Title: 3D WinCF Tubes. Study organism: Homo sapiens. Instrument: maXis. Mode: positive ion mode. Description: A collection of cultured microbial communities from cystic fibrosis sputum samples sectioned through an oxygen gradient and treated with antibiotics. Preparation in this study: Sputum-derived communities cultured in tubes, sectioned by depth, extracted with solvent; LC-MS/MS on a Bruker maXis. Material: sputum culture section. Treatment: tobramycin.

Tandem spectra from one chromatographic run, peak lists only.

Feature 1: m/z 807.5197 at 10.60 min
807.5211 (100), 805.5049 (42), 184.0718 (40), 804.5157 (20), 669.4307 (19), 747.4994 (15), 738.5580 (15), 267.1189 (13), 293.1026 (11), 745.4888 (10), 392.1704 (10), 311.1131 (10), 377.1615 (10), 744.5018 (9), 367.2402 (9), 87.0393 (9), 332.1781 (9), 491.3587 (9)

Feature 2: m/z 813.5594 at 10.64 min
184.0701 (100), 813.5624 (76), 647.4492 (21), 380.1765 (18), 754.5434 (18), 323.1143 (17), 809.6227 (17), 117.0883 (16), 360.2420 (16), 378.1812 (15), 277.1078 (15), 396.1606 (14), 323.1446 (14), 328.1510 (14), 341.1983 (14), 320.1487 (14), 557.2524 (14), 643.5270 (14)

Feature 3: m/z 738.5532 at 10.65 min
738.5501 (100), 253.0715 (39), 184.0721 (26), 348.1364 (26), 258.1491 (25), 630.3926 (18), 349.1569 (16), 182.0478 (15), 207.0690 (15), 181.0459 (14), 675.4762 (14), 617.5353 (14), 735.4968 (13), 674.4581 (12), 209.0788 (12), 235.0584 (11), 670.4697 (10), 150.0937 (9)

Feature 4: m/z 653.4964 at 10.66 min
653.4959 (100), 279.0898 (30), 650.4719 (14), 193.0891 (12), 197.0761 (11), 109.0990 (11), 239.0884 (11), 651.4966 (11), 267.1229 (10), 555.3878 (10), 139.0716 (10), 330.2042 (10), 224.9675 (10), 445.2470 (10), 216.9160 (10), 265.0797 (10), 206.0845 (9), 262.0786 (9)

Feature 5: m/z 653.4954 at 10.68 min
653.4959 (100), 233.0819 (18), 279.0848 (16), 651.4772 (12), 283.0847 (11), 161.0132 (11), 177.1167 (11), 538.5516 (10), 138.1259 (10), 116.0950 (9), 165.1587 (9), 176.0589 (9), 265.0634 (9), 651.1726 (9), 149.0772 (9), 162.0440 (9), 266.0644 (9), 650.4785 (9)

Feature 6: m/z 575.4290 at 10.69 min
575.4256 (100), 295.1829 (18), 162.0516 (17), 233.0256 (14), 573.4908 (12), 573.3976 (12), 158.1204 (10), 202.0801 (9), 503.4712 (9), 152.0114 (9), 264.1322 (9), 90.9722 (9), 185.1505 (8), 211.1113 (8), 323.2973 (8), 152.9982 (8), 315.1888 (8), 258.7357 (8)

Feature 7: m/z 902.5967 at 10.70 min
902.6002 (100), 899.5984 (61), 900.5813 (58), 424.2030 (42), 349.1289 (42), 367.1352 (36), 423.1982 (36), 406.1863 (26), 87.0399 (23), 89.1047 (19), 421.2221 (18), 738.6171 (18), 138.9050 (18), 349.1625 (18), 350.1245 (17), 164.1180 (17), 842.5829 (17), 417.0386 (16)

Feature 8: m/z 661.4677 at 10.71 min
661.4650 (100), 552.3524 (43), 659.4423 (29), 510.3442 (24), 297.1423 (22), 335.2107 (22), 440.2298 (20), 550.3344 (19), 550.3706 (19), 604.4628 (17), 548.4032 (16), 547.3246 (16), 380.2151 (16), 496.2959 (16), 206.0853 (16), 267.1193 (16), 548.3544 (15), 284.1733 (14)

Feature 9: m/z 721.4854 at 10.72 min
719.4714 (100), 721.4846 (100), 285.0965 (24), 267.0915 (22), 221.0735 (17), 265.0727 (17), 184.0704 (15), 268.0880 (14), 607.3376 (11), 306.1309 (11), 549.3447 (10), 718.3801 (10), 397.2182 (9), 168.0814 (9), 115.0671 (8), 291.1523 (8), 216.9129 (8), 606.4232 (8)

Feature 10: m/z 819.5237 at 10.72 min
819.5225 (100), 184.0713 (44), 817.5632 (24), 392.1731 (23), 816.5563 (22), 283.1210 (21), 374.1688 (14), 323.1097 (12), 649.3956 (12), 306.1148 (11), 817.6786 (11), 761.5257 (10), 112.1199 (9), 107.0858 (9), 346.1666 (9), 563.4267 (9), 124.0824 (8), 185.0751 (8)

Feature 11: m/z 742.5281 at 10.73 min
742.5242 (100), 738.5517 (44), 101.0684 (33), 184.0727 (31), 253.0694 (26), 311.1106 (24), 683.5010 (22), 263.1317 (19), 271.0736 (18), 292.1606 (18), 510.4535 (18), 617.5142 (17), 210.0758 (17), 373.0348 (17), 483.2461 (17), 367.3323 (17), 371.2363 (17), 281.0989 (16)

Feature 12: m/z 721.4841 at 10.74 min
719.4708 (100), 721.4846 (95), 184.0701 (32), 265.0695 (29), 285.0934 (20), 607.3523 (16), 661.4636 (16), 267.0868 (14), 249.0760 (14), 181.0455 (12), 609.3686 (12), 662.4672 (12), 627.5341 (11), 221.0801 (11), 323.1467 (11), 718.5811 (10), 659.4471 (10), 608.3443 (9)

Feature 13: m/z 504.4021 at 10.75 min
143.0824 (100), 217.1188 (28), 227.1024 (24), 189.0844 (22), 302.2167 (16), 199.1123 (16), 301.2169 (15), 171.1152 (12), 148.0810 (12), 175.1089 (11), 144.0857 (11), 363.0807 (11), 93.0218 (10), 245.1202 (10), 129.0679 (10), 420.3732 (10), 161.1315 (9), 328.2408 (9)

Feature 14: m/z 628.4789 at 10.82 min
239.0523 (100), 241.0712 (66), 295.1196 (49), 149.0560 (44), 221.0451 (40), 193.0486 (29), 195.0618 (29), 177.0535 (24), 250.1180 (21), 169.0803 (21), 223.0559 (18), 167.0639 (16), 521.3002 (16), 240.0613 (14), 313.1300 (14), 196.0642 (13), 177.1116 (13), 169.0493 (13)

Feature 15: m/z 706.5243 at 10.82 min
706.5242 (100), 563.5027 (57), 703.5201 (32), 594.4011 (31), 184.0730 (30), 482.2787 (24), 564.5043 (20), 595.4017 (20), 376.1813 (17), 591.3744 (17), 370.1521 (17), 437.2711 (15), 548.3893 (15), 125.0920 (13), 483.2820 (12), 702.5097 (12), 670.1692 (12), 459.3194 (12)

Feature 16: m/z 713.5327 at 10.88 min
278.1364 (100), 322.1273 (66), 391.2826 (66), 711.5366 (57), 335.2198 (50), 279.0837 (46), 334.1969 (46), 463.2984 (42), 604.3923 (37), 135.1130 (35), 312.1381 (34), 378.1955 (34), 294.1352 (33), 353.1621 (31), 304.1207 (29), 276.1543 (29), 235.1037 (27), 266.1419 (26)

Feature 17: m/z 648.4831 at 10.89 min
378.2298 (100), 286.1427 (86), 406.2183 (60), 648.4791 (52), 379.2302 (46), 245.1178 (40), 360.2216 (39), 322.1702 (38), 434.2944 (35), 332.2252 (34), 559.3926 (33), 304.1599 (31), 490.3463 (31), 380.2332 (30), 264.2640 (26), 279.0856 (25), 190.1174 (25), 407.2273 (24)

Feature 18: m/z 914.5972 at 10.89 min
914.5945 (100), 418.1808 (20), 438.1984 (13), 378.1921 (13), 124.0824 (12), 513.2732 (11), 912.7491 (11), 419.1980 (11), 854.5636 (11), 689.4904 (10), 321.1350 (10), 601.3427 (10), 383.1693 (9), 474.2490 (9), 201.1176 (9), 204.1511 (9), 475.2512 (9), 420.1772 (8)

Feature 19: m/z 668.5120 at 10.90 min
279.0857 (100), 280.0882 (39), 261.0761 (37), 235.0925 (36), 297.0971 (26), 298.1068 (23), 666.5905 (18), 205.0860 (17), 162.0541 (17), 561.3483 (16), 317.1903 (16), 207.1058 (14), 252.1498 (12), 236.0911 (12), 266.1013 (12), 227.1609 (11), 281.1155 (11), 251.0871 (11)

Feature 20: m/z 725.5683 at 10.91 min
279.0851 (100), 297.0967 (83), 353.1595 (69), 207.1007 (24), 235.0951 (24), 280.0871 (16), 336.1412 (16), 261.0732 (15), 251.0895 (14), 217.0848 (13), 409.2221 (12), 228.0839 (10), 722.5567 (10), 354.1588 (10), 205.0848 (10), 392.2021 (10), 120.9617 (8), 317.1418 (8)

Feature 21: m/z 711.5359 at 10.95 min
711.5410 (100), 279.0846 (82), 353.1557 (44), 335.1526 (38), 480.3347 (34), 424.2699 (31), 278.1380 (29), 312.1683 (23), 378.1867 (23), 101.0663 (21), 709.5154 (21), 239.0900 (21), 324.2948 (21), 297.0963 (19), 396.2812 (18), 498.3419 (18), 294.1321 (17), 317.1330 (17)

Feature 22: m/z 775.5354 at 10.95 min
184.0703 (100), 775.5370 (70), 285.2904 (15), 467.2561 (14), 667.5302 (13), 772.5295 (13), 435.2118 (12), 166.0926 (11), 205.8104 (11), 330.1494 (11), 771.4811 (11), 101.0632 (11), 205.1066 (11), 647.0605 (11), 321.1244 (11), 330.1783 (11), 124.0835 (10), 268.2056 (10)

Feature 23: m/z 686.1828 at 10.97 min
223.0632 (100), 355.0708 (90), 299.0603 (51), 356.0664 (49), 357.0714 (36), 224.0639 (36), 285.0085 (30), 371.1003 (22), 295.1188 (20), 429.0923 (19), 373.0836 (18), 293.1040 (18), 281.0489 (18), 430.1064 (16), 297.0801 (16), 302.0594 (16), 225.0421 (14), 341.0156 (14)

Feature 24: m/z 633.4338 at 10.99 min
633.4358 (100), 521.3104 (26), 241.0690 (19), 411.1893 (16), 169.0475 (16), 195.0633 (15), 297.1339 (14), 165.0565 (10), 630.7161 (10), 631.4952 (10), 189.1590 (10), 630.5714 (10), 515.4462 (10), 630.4763 (10), 110.0957 (10), 176.0733 (9), 409.2085 (9), 147.0116 (9)

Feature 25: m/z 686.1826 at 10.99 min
355.0709 (100), 223.0616 (64), 299.0625 (39), 359.0267 (26), 356.0699 (25), 281.0461 (24), 285.0069 (21), 225.0444 (19), 341.0225 (19), 357.0691 (18), 361.0210 (17), 295.1219 (16), 226.0413 (14), 224.0605 (13), 430.0983 (12), 287.0120 (12), 296.1198 (12), 576.3582 (12)

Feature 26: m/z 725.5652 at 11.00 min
279.0855 (100), 297.0967 (73), 353.1586 (45), 251.0898 (32), 290.1382 (27), 335.1498 (25), 298.1000 (23), 354.1638 (17), 294.1293 (16), 261.0749 (15), 336.1416 (15), 409.2226 (12), 280.0862 (12), 235.0955 (12), 307.1528 (11), 466.2863 (11), 217.0841 (10), 233.0787 (10)

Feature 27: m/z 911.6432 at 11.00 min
378.1899 (100), 909.6178 (79), 382.1690 (69), 911.6409 (69), 418.1863 (67), 548.3187 (61), 419.1971 (55), 440.2188 (55), 388.2324 (52), 232.1253 (50), 379.1931 (49), 572.3940 (44), 360.1785 (42), 367.1875 (41), 396.2006 (41), 907.5966 (41), 890.7154 (40), 372.1886 (40)

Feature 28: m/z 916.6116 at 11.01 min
916.6160 (100), 914.5999 (57), 381.1570 (10), 378.1939 (9), 177.0584 (9), 158.9663 (9), 335.2214 (8), 912.6259 (8), 303.1315 (8), 320.3373 (8), 131.0282 (7), 242.2364 (7), 841.4164 (7), 573.4020 (7), 124.0872 (7), 833.6233 (7), 117.0909 (7), 296.1731 (6)

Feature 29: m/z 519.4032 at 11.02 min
519.4018 (100), 237.1440 (23), 477.3446 (9), 176.0573 (8), 354.0586 (8), 478.3942 (8), 238.1513 (8), 259.1546 (8), 451.3065 (7), 178.0199 (7), 161.1342 (7), 252.1527 (7), 264.2612 (7), 109.0531 (7), 336.1246 (7), 233.1620 (6), 338.1430 (6), 258.9786 (6)

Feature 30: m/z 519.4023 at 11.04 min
519.3996 (100), 237.1443 (18), 217.1205 (9), 221.1815 (9), 144.0856 (9), 122.0709 (9), 187.1111 (8), 260.8020 (7), 363.2780 (7), 343.9062 (7), 517.4468 (7), 219.0756 (6), 448.8814 (6), 517.3768 (6), 237.1798 (6), 190.0155 (6), 477.3505 (6), 189.0795 (6)

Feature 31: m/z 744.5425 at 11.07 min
744.5392 (100), 742.5241 (38), 251.0911 (13), 181.0465 (11), 253.0695 (10), 632.4161 (9), 269.1017 (9), 383.2398 (8), 184.0680 (7), 254.0769 (7), 124.0826 (7), 741.5415 (7), 633.4139 (6), 234.1501 (6), 407.2531 (5), 252.0979 (5), 118.0884 (5), 630.4058 (5)

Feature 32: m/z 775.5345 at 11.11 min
775.5321 (100), 184.0720 (21), 647.4472 (18), 649.4482 (15), 773.5931 (15), 663.4117 (13), 715.4993 (9), 195.1797 (8), 355.2151 (8), 519.2569 (8), 649.3976 (8), 220.9567 (8), 307.0716 (7), 77.8969 (7), 153.0792 (7), 625.1960 (7), 279.1023 (7), 756.5530 (7)

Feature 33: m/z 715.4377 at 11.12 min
647.4473 (100), 649.4620 (44), 648.4540 (37), 650.4807 (14), 86.0904 (13), 535.3303 (12), 577.5162 (12), 537.3381 (12), 122.0577 (11), 87.0838 (11), 181.0456 (11), 93.0640 (10), 139.0595 (9), 368.0178 (9), 133.0795 (9), 106.0595 (9), 151.0177 (9), 152.0062 (8)

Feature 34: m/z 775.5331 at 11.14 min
775.5361 (100), 184.0706 (46), 270.1038 (15), 647.4476 (14), 773.6111 (12), 329.2400 (12), 151.0925 (11), 311.1612 (11), 325.0893 (11), 650.4918 (10), 220.0776 (10), 597.2992 (10), 773.5123 (10), 89.0560 (10), 309.0903 (10), 429.4503 (10), 601.9916 (10), 520.2188 (10)

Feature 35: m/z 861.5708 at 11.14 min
861.5723 (100), 351.1092 (21), 859.6214 (19), 798.5241 (18), 689.4330 (17), 132.1001 (16), 133.0981 (16), 351.1514 (16), 735.5164 (16), 858.6122 (16), 233.0380 (15), 271.2680 (15), 437.9948 (15), 352.1183 (15), 370.1228 (15), 796.4598 (15), 196.8584 (15), 353.1284 (15)

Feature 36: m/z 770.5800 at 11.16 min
307.0826 (100), 184.0688 (46), 251.0893 (45), 263.0869 (34), 235.0968 (33), 279.0856 (33), 770.5782 (31), 325.0925 (30), 261.0733 (28), 381.1584 (27), 382.1595 (25), 338.1258 (22), 308.0834 (19), 381.2339 (19), 308.1556 (18), 649.4717 (18), 647.4623 (18), 642.5291 (17)

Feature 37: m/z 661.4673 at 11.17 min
661.4668 (100), 549.3404 (58), 477.3223 (24), 227.0806 (17), 550.3502 (17), 478.3282 (16), 658.5122 (14), 295.1794 (12), 301.1967 (12), 422.2110 (12), 258.0110 (11), 277.1739 (11), 106.9668 (11), 102.0591 (11), 254.9517 (11), 263.1419 (11), 438.3118 (11), 507.3353 (11)

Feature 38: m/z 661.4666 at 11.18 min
661.4639 (100), 477.3201 (23), 659.4467 (17), 550.3420 (15), 658.4969 (14), 549.3392 (13), 208.0751 (10), 125.0821 (10), 478.3198 (10), 550.3810 (10), 489.3190 (9), 551.3583 (9), 601.4386 (9), 147.0164 (9), 124.0868 (9), 659.5162 (8), 429.2605 (8), 254.1106 (8)

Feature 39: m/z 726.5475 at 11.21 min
250.1421 (100), 269.0998 (47), 294.1310 (44), 251.0886 (27), 382.2247 (20), 312.1414 (19), 666.5348 (19), 233.0813 (18), 205.0856 (18), 101.0672 (17), 294.1955 (17), 554.3885 (16), 208.1324 (16), 164.0044 (15), 340.2119 (15), 508.4026 (14), 512.3526 (14), 239.0940 (14)

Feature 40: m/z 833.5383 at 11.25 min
830.5728 (100), 831.5778 (62), 833.5443 (50), 295.1155 (39), 184.0704 (19), 797.5111 (18), 346.1645 (18), 335.1676 (15), 366.2340 (14), 231.0974 (14), 829.5723 (13), 337.1349 (13), 277.1051 (12), 339.1416 (12), 364.1771 (12), 770.5500 (11), 334.1657 (10), 302.1313 (10)

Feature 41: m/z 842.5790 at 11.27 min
842.5754 (100), 364.1732 (14), 346.1657 (13), 782.5601 (11), 124.0841 (10), 365.1790 (7), 318.1741 (7), 839.6197 (7), 320.1761 (6), 670.4359 (6), 269.1021 (5), 328.1612 (5), 348.1776 (4), 235.0940 (4), 840.6093 (4), 112.0843 (4), 251.0938 (4), 784.5660 (4)

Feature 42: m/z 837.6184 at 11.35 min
364.1753 (100), 346.1640 (80), 347.1658 (24), 365.1770 (17), 328.1552 (15), 476.3015 (12), 318.1700 (11), 834.5388 (8), 782.5626 (8), 300.1573 (7), 366.1830 (7), 308.1484 (6), 833.5378 (5), 302.1760 (5), 477.3042 (5), 406.1840 (5), 778.5795 (5), 295.1190 (5)

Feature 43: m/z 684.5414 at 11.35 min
225.0714 (100), 243.0906 (35), 207.0637 (28), 226.0767 (19), 179.0697 (18), 355.0652 (18), 147.1054 (16), 124.0755 (16), 265.1342 (16), 161.0607 (15), 305.1724 (15), 123.0370 (15), 229.1422 (15), 264.1146 (15), 413.3358 (15), 494.7308 (15), 198.0786 (14), 203.0672 (14)

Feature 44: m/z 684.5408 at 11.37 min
225.0734 (100), 226.0766 (27), 207.0630 (24), 179.0654 (19), 99.1219 (18), 243.0923 (17), 629.4803 (16), 189.0532 (15), 282.1328 (14), 321.2666 (14), 115.0990 (14), 619.1920 (13), 298.0302 (13), 327.0703 (12), 419.2537 (12), 474.4287 (12), 150.0861 (12), 161.0963 (12)

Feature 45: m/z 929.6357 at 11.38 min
929.6289 (100), 661.4634 (50), 662.4592 (24), 799.6652 (24), 381.1561 (24), 389.2122 (22), 352.9038 (21), 847.6288 (21), 774.4868 (20), 740.5357 (20), 849.5838 (20), 869.7375 (19), 390.2152 (18), 658.5156 (18), 291.1385 (17), 563.4450 (17), 390.1910 (17), 649.5063 (17)

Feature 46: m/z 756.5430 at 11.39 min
756.5396 (100), 225.0749 (30), 320.1482 (21), 253.0694 (15), 712.3826 (13), 711.3737 (11), 321.1535 (8), 274.1477 (8), 696.5089 (8), 302.1373 (7), 243.0802 (7), 645.4426 (7), 118.0812 (7), 644.4205 (6), 184.0686 (5), 207.0637 (5), 346.1717 (5), 226.0767 (5)

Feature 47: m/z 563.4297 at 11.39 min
563.4274 (100), 451.2997 (24), 310.3049 (21), 282.2734 (19), 180.1051 (19), 560.5118 (16), 452.3023 (15), 90.9759 (14), 470.3201 (13), 493.3809 (13), 494.3999 (13), 176.0627 (12), 352.2805 (12), 561.4083 (12), 258.0071 (12), 379.2995 (12), 162.0465 (11), 179.1463 (11)

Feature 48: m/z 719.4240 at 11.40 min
661.4664 (100), 662.4703 (33), 184.0705 (26), 83.0540 (16), 308.1465 (14), 659.5100 (11), 225.0734 (11), 290.1400 (9), 601.4445 (9), 329.2937 (8), 306.1430 (8), 127.0427 (8), 207.0641 (8), 309.2143 (7), 304.9784 (7), 481.9357 (7), 86.0905 (7), 169.0258 (7)

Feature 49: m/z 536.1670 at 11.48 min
299.0608 (100), 344.9757 (37), 281.0503 (35), 300.0626 (29), 415.0357 (26), 239.0913 (24), 282.2794 (24), 149.0422 (22), 282.0497 (20), 147.0613 (19), 223.0638 (14), 326.9700 (14), 283.0518 (13), 301.0591 (13), 359.0242 (13), 225.0376 (13), 360.0294 (13), 416.0348 (13)

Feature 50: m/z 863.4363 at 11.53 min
863.4382 (100), 119.0817 (50), 320.1502 (39), 861.5749 (39), 661.4905 (33), 120.0876 (32), 130.0904 (26), 860.6146 (22), 428.2534 (21), 216.9212 (20), 427.2510 (19), 354.1538 (18), 124.0837 (17), 661.4565 (17), 746.5226 (16), 465.0363 (15), 126.0876 (15), 660.5129 (15)

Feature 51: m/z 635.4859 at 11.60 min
635.4870 (100), 353.2253 (27), 593.4478 (13), 633.1498 (13), 632.4975 (11), 192.1398 (10), 264.2844 (10), 376.6910 (9), 336.1213 (9), 367.1075 (9), 575.3320 (9), 632.6063 (9), 633.0297 (9), 225.0695 (8), 449.3749 (8), 601.5817 (8), 552.4443 (8), 575.4376 (8)

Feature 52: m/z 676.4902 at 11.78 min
676.4847 (100), 673.5135 (40), 563.3687 (37), 225.1525 (34), 564.4236 (33), 451.2190 (33), 177.1621 (32), 673.6603 (32), 217.1944 (30), 333.2562 (30), 336.2276 (30), 453.2481 (29), 243.2250 (28), 444.3081 (28), 239.1254 (27), 295.1485 (27), 579.6561 (27), 211.0911 (26)

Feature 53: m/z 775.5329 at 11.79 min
775.5350 (100), 184.0669 (17), 320.1491 (16), 663.4061 (13), 247.0684 (12), 773.5472 (12), 308.0813 (11), 409.2770 (11), 59.9193 (11), 191.1217 (11), 462.4859 (11), 165.1053 (11), 99.0350 (11), 452.9555 (11), 189.1098 (11), 755.6291 (11), 248.0568 (10), 756.5637 (10)

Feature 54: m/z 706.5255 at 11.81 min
706.5283 (100), 594.4027 (30), 124.0840 (27), 492.3299 (19), 586.4468 (17), 595.4023 (14), 464.2727 (12), 474.3094 (12), 190.0269 (12), 372.2501 (12), 294.2780 (12), 530.3859 (12), 419.2788 (11), 242.1100 (11), 292.2356 (10), 380.2026 (10), 189.0826 (10), 651.4879 (10)

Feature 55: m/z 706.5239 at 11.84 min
706.5239 (100), 595.4438 (23), 362.1877 (22), 316.1842 (21), 563.5236 (20), 594.3925 (18), 123.0746 (17), 179.1010 (17), 704.5794 (17), 135.1227 (17), 133.0795 (15), 335.2177 (15), 391.1793 (14), 448.2963 (14), 380.2329 (14), 209.0740 (14), 260.1251 (14), 184.0692 (13)

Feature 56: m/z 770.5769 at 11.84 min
307.0802 (100), 325.0934 (87), 265.0680 (84), 381.1519 (81), 267.0860 (57), 437.2155 (52), 767.1486 (49), 263.0894 (46), 184.0736 (42), 264.0975 (39), 289.1542 (39), 339.1485 (35), 335.1484 (33), 353.1577 (32), 375.2182 (29), 768.1738 (29), 382.1576 (29), 312.2943 (28)

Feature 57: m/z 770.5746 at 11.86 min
307.0795 (100), 325.0927 (53), 184.0713 (52), 381.1564 (42), 279.0847 (41), 263.0887 (41), 335.1451 (40), 437.2203 (36), 341.1597 (32), 267.0845 (30), 308.0820 (28), 382.1576 (24), 397.2216 (22), 339.1379 (21), 235.0921 (21), 261.0821 (21), 768.1708 (20), 265.0668 (19)

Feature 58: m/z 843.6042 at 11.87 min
843.6064 (100), 762.6265 (18), 783.5840 (13), 498.3101 (11), 265.1117 (11), 547.3953 (11), 427.2444 (11), 323.2970 (10), 98.1013 (10), 125.0874 (10), 335.1303 (9), 522.3828 (9), 608.6026 (9), 262.1810 (9), 266.9793 (9), 346.2177 (9), 504.2561 (9), 736.8940 (9)

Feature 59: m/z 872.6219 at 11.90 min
872.6246 (100), 870.6022 (59), 323.1125 (39), 324.1111 (30), 532.3282 (21), 380.1673 (17), 406.1741 (15), 760.5051 (15), 231.0967 (15), 623.4038 (14), 225.0585 (14), 295.1581 (14), 398.1814 (14), 305.0965 (13), 325.0940 (13), 287.0894 (13), 428.9928 (13), 343.1291 (13)

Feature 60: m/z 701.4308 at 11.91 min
645.3658 (100), 646.3721 (41), 357.0612 (11), 701.4243 (10), 355.0721 (9), 356.0641 (8), 149.1282 (8), 158.9656 (8), 300.0654 (7), 699.5938 (7), 607.0007 (7), 320.1810 (6), 147.1176 (6), 181.1127 (6), 299.0567 (6), 146.9080 (6), 219.2083 (6), 279.2156 (6)
